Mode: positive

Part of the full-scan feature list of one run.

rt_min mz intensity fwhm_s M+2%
0.70 669.848 2.3e2 4 -
0.71 640.892 6.3e2 4 -
0.71 223.989 6.0e2 4 -
0.71 638.893 5.4e2 4 -
0.71 639.894 4.7e2 4 -
0.71 641.891 4.4e2 3 -
0.71 382.934 3.5e2 4 -
0.71 642.889 3.3e2 4 -
0.71 112.008 3.2e2 5 -
0.71 111.011 3.2e2 5 -
0.71 384.934 2.5e2 4 -
0.71 268.952 2.4e2 5 -
0.71 671.846 2.4e2 4 42
0.71 184.964 2.3e2 4 10
0.71 225.991 2.2e2 4 -
0.71 670.847 2.2e2 4 -
0.71 413.893 2.1e2 4 -
0.71 140.964 2.0e2 5 -
0.71 254.945 1.9e2 3 -
0.71 183.967 1.9e2 4 -
0.71 202.975 1.5e2 4 -
0.71 524.908 1.4e2 3 -
0.71 526.910 1.4e2 4 -
0.71 243.023 1.3e2 4 -
0.71 612.896 1.1e2 4 -
0.71 269.957 9.0e1 4 -
0.71 296.944 8.8e1 4 -
0.71 754.873 8.4e1 4 -
0.71 450.911 8.3e1 4 -
0.72 182.962 5.8e2 5 -
0.72 200.975 4.1e2 4 -
0.72 213.918 2.4e2 4 -
0.72 114.990 2.1e2 5 15
0.72 383.936 1.8e2 4 -
0.72 129.041 1.8e2 4 -
0.72 128.023 1.6e2 4 -
0.72 410.930 1.5e2 4 -
0.72 201.977 1.4e2 3 -
0.72 270.951 1.2e2 4 -
0.72 151.038 1.2e2 5 -
0.72 412.929 1.2e2 4 -
0.72 299.904 9.7e1 4 -
0.72 611.901 9.0e1 4 -
0.72 231.928 8.2e1 3 -
0.72 386.929 8.1e1 4 -
0.72 452.908 8.0e1 4 -
0.73 109.999 8.1e2 3 -
0.73 643.881 1.7e2 4 -
0.73 415.887 1.1e2 4 -
0.76 322.871 5.0e2 2 -
0.77 542.738 4.8e2 2 -
0.77 528.762 1.0e2 2 -
0.78 292.850 6.8e2 3 -
0.78 460.776 1.9e2 3 -
0.78 442.805 1.7e2 2 -
0.78 190.915 1.0e2 3 -
0.79 290.849 2.2e3 3 -
0.79 206.884 1.4e3 4 -
0.79 380.770 5.1e2 3 -
0.79 208.888 4.1e2 3 -
0.79 632.656 2.9e2 3 -
0.79 548.696 2.4e2 2 -
0.79 618.680 1.2e2 2 -
0.79 294.851 9.7e1 2 -
0.80 122.925 1.1e3 3 -
0.80 124.926 1.9e2 3 -
0.80 448.757 1.4e2 2 -
0.81 112.898 6.6e2 2 -
0.82 204.873 3.2e2 2 -
0.83 185.035 4.3e2 2 -
0.83 296.071 2.4e2 2 -
0.83 222.034 2.2e2 2 -
0.83 175.121 1.9e2 2 -
0.83 166.917 1.4e2 2 -
0.84 184.077 1.8e2 2 -
0.84 105.113 1.1e2 3 -
0.84 582.701 9.8e1 3 -
0.85 258.114 3.7e2 3 -
0.85 219.030 2.6e2 6 -
0.85 174.897 2.5e2 6 -
0.85 305.139 1.1e2 4 -
0.85 130.048 5.1e2 4 -
0.85 102.057 1.6e2 3 -
0.86 104.071 2.8e2 2 -
0.86 215.020 2.6e2 3 -
0.87 147.078 3.1e2 4 -
0.89 455.118 1.6e3 2 12
0.89 439.153 8.1e1 3 -
0.91 489.199 1.9e2 4 -
0.91 247.047 9.5e1 9 -
0.92 543.136 8.4e2 3 14
0.92 161.094 1.5e2 3 -
0.92 783.226 1.4e2 3 -
0.93 348.071 1.1e3 3 -
0.93 335.069 4.6e2 2 -
0.93 276.123 4.2e2 2 -
0.93 343.131 2.3e2 3 -
0.93 349.079 1.7e2 3 -
0.93 123.057 1.7e2 2 -
0.93 145.051 1.6e2 4 -
0.93 279.052 1.3e2 3 -
0.93 325.043 1.1e2 2 -
0.93 136.064 1.1e2 2 -
0.93 163.063 9.7e1 3 -
0.93 217.131 8.8e1 2 -
0.93 265.021 7.7e1 4 -
0.94 382.084 9.8e2 6 -
0.94 383.084 7.6e2 6 -
0.94 723.205 5.5e2 4 -
0.94 365.109 5.4e2 6 -
0.94 490.190 2.4e2 4 -
0.94 484.123 1.4e2 2 -
0.94 1407.450 1.4e2 3 -
0.94 707.220 1.3e2 3 -
0.94 476.170 9.7e1 4 -
0.94 1066.332 9.0e1 3 -
0.95 381.064 3.6e3 3 -
0.95 130.052 1.1e2 15 -
0.95 381.553 8.9e1 3 -
0.96 460.208 2.4e2 4 -
0.96 277.037 2.7e2 7 -
0.96 859.131 1.6e2 6 26
0.97 118.088 2.8e2 4 -
0.97 585.117 8.1e1 4 -
0.98 242.991 7.0e2 3 11
0.98 623.073 1.8e2 3 -
0.98 280.951 1.5e2 3 -
0.99 517.014 2.2e2 9 26
1.23 276.122 8.1e1 4 -
1.27 383.081 7.8e1 4 -
1.32 484.121 3.3e2 3 -
1.32 118.087 2.4e2 4 -
1.33 277.036 1.9e2 6 -
1.33 136.063 9.1e1 4 -
1.34 348.073 9.6e2 3 -
1.43 150.060 1.9e2 6 -
1.44 133.034 1.0e2 7 -
1.49 242.993 3.4e2 4 -
1.49 169.014 2.8e2 4 -
1.49 113.025 1.0e2 5 -
1.49 449.978 8.9e1 3 -
1.50 125.024 8.6e1 4 -
1.50 227.018 8.1e1 4 -
1.52 129.021 2.0e2 4 -
1.52 139.005 1.9e2 5 -
1.52 393.990 1.9e2 4 -
1.52 438.986 1.3e2 3 -
1.52 230.994 8.1e1 3 -
1.54 337.094 2.0e2 4 -
1.79 123.044 4.0e2 10 -
1.80 322.088 4.7e2 4 -
1.81 643.179 4.5e2 3 -
1.81 514.135 1.3e2 3 -
1.81 323.089 1.0e2 4 -
1.81 130.052 9.4e1 4 -
1.82 330.068 1.6e2 4 -
1.83 332.140 2.3e2 3 -
1.84 113.036 8.1e1 4 -
1.85 229.160 1.1e2 8 -
1.87 136.075 2.1e2 6 -
1.88 613.166 8.0e2 3 15
1.88 182.079 6.6e2 3 -
1.88 165.054 4.8e2 13 -
1.88 136.077 2.5e2 5 -
1.88 484.124 1.8e2 3 -
1.88 355.082 1.1e2 5 -
1.88 183.087 1.0e2 4 -
1.88 666.073 8.2e1 4 -
1.89 307.081 6.1e2 4 -
1.89 101.024 1.8e2 5 -
1.89 308.090 1.5e2 3 -
1.89 147.046 1.1e2 4 -
1.89 269.165 9.7e1 4 -
1.89 408.007 9.3e1 4 -
1.89 346.060 2.0e2 4 -
1.90 241.157 8.0e1 8 -
1.95 132.100 4.7e2 4 -
1.95 348.076 4.1e2 3 -
1.98 136.061 4.9e2 3 -
1.98 269.113 4.8e2 3 -
2.04 132.097 6.3e2 3 -
2.04 152.058 1.4e2 4 -
2.05 133.107 9.6e1 2 -
2.12 334.168 1.8e2 3 -
2.16 229.158 1.8e2 3 -
2.27 203.142 1.0e2 3 -
2.45 247.131 1.3e2 3 -
2.55 120.074 7.8e2 2 -
2.55 167.093 2.2e2 3 -
2.55 131.053 9.3e1 5 -
2.55 121.087 1.6e2 3 -
2.55 131.051 8.7e1 4 -
2.59 434.166 9.6e1 5 -
2.60 434.171 8.7e1 7 -
2.65 384.117 9.8e1 3 -
2.67 281.155 2.2e2 3 -
2.71 308.095 2.0e2 4 -
2.71 221.127 8.3e1 4 -
2.73 219.137 3.2e2 4 -
2.77 404.154 1.9e2 3 -
2.84 219.052 2.7e2 3 -
2.85 233.154 1.8e2 3 -
2.85 259.050 7.8e1 5 -
2.89 231.175 1.0e2 3 -
2.92 474.178 1.2e3 3 -
3.05 501.132 2.7e2 3 -
3.09 231.175 1.2e2 3 -
3.09 253.125 8.2e1 3 -
3.10 229.159 1.3e2 8 -
3.10 757.184 1.1e2 4 -
3.11 757.192 1.2e2 3 -
3.14 448.197 1.3e3 3 -
3.14 449.206 3.4e2 3 -
3.15 700.166 1.4e2 3 -
3.15 886.240 7.7e1 3 -
3.20 205.099 4.1e2 3 -
3.20 189.078 1.7e2 3 -
3.20 188.069 7.0e2 3 -
3.23 307.174 2.2e2 4 -
3.24 237.129 7.8e1 3 -
3.26 561.251 4.2e2 3 -
3.30 359.234 1.5e2 3 -
3.30 338.094 1.0e2 3 -
3.34 231.173 3.5e2 3 -
3.36 730.167 8.4e1 3 -
3.40 599.177 1.0e2 5 -
3.51 611.170 2.0e2 4 -
3.54 457.125 1.1e2 3 -
3.55 347.140 8.5e1 2 -
3.56 279.143 1.4e2 2 -
3.57 438.198 2.4e2 2 -
3.60 582.160 2.4e3 3 6
3.60 1161.309 3.5e2 3 -
3.60 613.140 2.0e2 4 -
3.60 563.143 1.9e2 4 -
3.60 1741.453 8.2e1 3 -
3.61 693.091 2.7e2 4 20
3.61 580.153 2.0e2 3 -
3.61 563.150 2.0e2 4 -
3.61 579.133 1.1e2 5 -
3.61 436.183 9.5e1 13 -
3.62 579.142 1.4e2 4 -
3.63 436.188 1.1e2 6 -
3.64 438.197 2.2e2 3 -
3.65 177.059 1.2e2 4 -
3.66 449.115 1.5e2 3 -
3.66 467.120 1.1e2 5 -
3.67 467.127 1.2e2 4 -
3.70 401.168 1.2e2 3 -
3.71 743.221 1.2e2 4 -
3.76 408.188 3.0e2 3 -
3.78 265.159 1.4e2 3 -
3.79 1214.224 1.1e2 4 56
3.80 581.118 7.5e3 2 -
3.80 582.160 4.6e3 4 4
3.80 1741.466 6.6e2 3 38
3.80 1161.312 5.3e2 3 27
3.80 563.146 3.7e2 4 -
3.80 579.141 2.9e2 7 -
3.81 580.152 3.2e2 7 -
3.81 579.146 3.1e2 4 -
3.81 597.159 8.4e1 7 -
3.83 406.170 2.0e2 11 -
3.84 406.176 2.0e2 7 -
3.84 727.216 1.0e2 2 -
3.85 408.185 3.6e2 3 -
3.86 581.139 6.3e3 3 -
3.86 245.189 2.9e2 3 -
3.86 563.151 2.1e2 3 -
3.86 613.153 1.6e2 3 -
3.87 1145.310 1.7e2 2 -
3.87 422.165 1.1e2 3 -
3.89 566.165 2.3e3 3 -
3.89 1129.319 1.2e2 2 -
3.91 723.106 1.2e2 3 -
3.91 233.092 9.5e1 3 -
3.92 612.174 3.7e3 3 6
3.92 449.114 3.7e2 3 -
3.92 610.161 2.7e2 3 -
3.92 1221.334 2.5e2 3 -
3.92 1274.259 9.5e1 3 -
3.93 643.161 1.6e2 4 -
3.93 664.088 1.5e2 4 -
3.93 609.160 1.5e2 4 -
3.94 664.082 1.6e2 4 -
3.94 665.089 1.3e2 4 -
3.94 515.143 1.0e2 3 -
3.97 757.229 9.0e1 4 -
3.97 640.283 8.6e1 2 -
3.97 727.222 3.2e2 3 -
3.98 422.167 1.3e2 3 -
4.00 595.175 4.0e2 3 14
4.01 337.062 1.7e2 5 -
4.02 209.156 8.1e1 3 -
4.03 652.817 1.8e2 3 -
4.03 610.273 1.4e2 2 -
4.04 272.119 8.3e1 3 -
4.05 245.190 2.6e2 2 -
4.06 566.161 5.0e3 3 3
4.06 1693.479 6.8e2 3 40
4.06 547.150 6.6e2 4 -
4.06 1129.322 5.3e2 2 21
4.06 565.728 3.4e2 3 -
4.06 565.841 3.0e2 2 -
4.06 1977.058 1.2e2 2 -
4.08 341.090 1.3e2 5 -
4.08 956.152 9.4e1 3 -
4.08 727.220 9.4e1 4 -
4.09 340.076 8.0e2 4 -
4.09 341.085 1.3e2 4 -
4.09 731.053 1.0e2 3 -
4.09 1068.118 8.5e1 2 -
4.10 611.171 2.9e2 4 -
4.10 612.183 9.8e1 4 -
4.11 610.271 1.2e2 3 -
4.12 450.117 7.6e2 3 -
4.12 448.107 1.5e2 3 -
4.12 431.104 9.0e1 3 -
4.16 566.165 2.8e3 4 -
4.16 547.152 3.8e2 4 8
4.16 1129.324 1.7e2 3 -
4.16 1183.233 8.3e1 3 -
4.17 1130.310 7.7e1 5 -
4.18 548.163 1.1e2 5 -
4.19 159.103 1.1e2 3 -
4.19 181.053 9.5e1 3 -
4.22 595.170 3.4e3 3 -
4.25 611.182 1.0e2 7 -
4.25 236.184 4.9e2 4 -
4.28 649.089 1.6e2 2 -
4.29 596.179 3.9e3 4 5
4.29 433.119 4.9e2 4 -
4.29 1242.260 1.2e2 4 -
4.30 648.087 1.8e2 5 -
4.30 536.239 1.0e2 3 -
4.34 480.227 1.1e3 3 6
4.34 611.168 8.9e1 6 -
4.36 737.159 8.5e1 3 -
4.38 179.073 1.7e2 2 -
4.38 197.084 9.8e1 3 -
4.38 518.226 8.8e1 3 -
4.39 757.204 7.0e3 3 10
4.39 566.170 1.1e2 3 -
4.39 105.036 8.1e1 3 -
4.41 787.208 1.0e4 4 -
4.41 788.222 3.1e3 3 7
4.41 482.244 7.2e2 3 -
4.42 626.190 3.8e3 4 -
4.42 463.131 2.6e2 3 -
4.42 1411.396 1.5e2 3 -
4.43 628.204 1.8e2 3 -
4.43 678.097 1.1e2 3 -
4.43 819.203 8.9e1 4 -
4.44 679.103 8.9e1 4 -
4.45 535.150 9.0e2 4 -
4.46 480.228 8.6e2 3 -
4.46 468.245 1.3e2 3 -
4.48 736.757 8.4e1 4 -
4.49 579.183 1.0e2 12 -
4.49 496.228 9.9e1 3 -
4.49 158.965 7.7e1 14 -
4.50 482.244 5.8e2 4 -
4.52 801.233 1.5e2 3 -
4.52 771.220 7.7e1 3 -
4.52 683.155 1.3e3 3 10
4.53 653.148 1.2e2 3 -
4.53 715.147 9.5e1 3 -
4.53 332.225 9.1e1 3 -
4.54 279.172 1.6e2 4 -
4.56 433.118 5.7e2 3 -
4.56 434.127 1.6e2 3 -
4.59 757.224 8.8e1 4 -
4.62 581.164 9.8e1 4 -
4.63 370.250 8.3e1 2 -
4.64 339.076 5.8e2 3 -
4.65 503.197 1.2e3 3 -
4.65 311.133 3.3e2 3 -
4.65 341.144 2.9e2 3 -
4.65 323.137 2.2e2 3 -
4.65 520.205 1.2e2 5 -
4.65 594.162 8.4e1 4 -
4.65 137.063 8.0e1 3 -
4.66 757.210 4.3e2 3 -
4.66 593.159 3.3e2 3 -
4.66 538.237 2.3e2 3 -
4.66 669.186 1.1e2 3 -
4.66 468.242 1.1e2 3 -
4.66 505.213 9.2e1 3 -
4.67 609.192 9.7e1 5 -
4.68 788.222 1.3e2 3 -
4.69 147.044 3.3e2 3 -
4.69 165.058 9.9e1 3 -
4.71 463.129 7.0e2 3 -
4.73 449.113 5.5e2 4 -
4.74 831.251 8.5e1 3 -
4.75 339.079 2.6e2 3 -
4.75 655.200 1.2e2 3 -
4.77 321.067 2.8e2 4 -
4.84 855.153 8.2e1 3 -
4.85 802.237 6.2e3 3 -
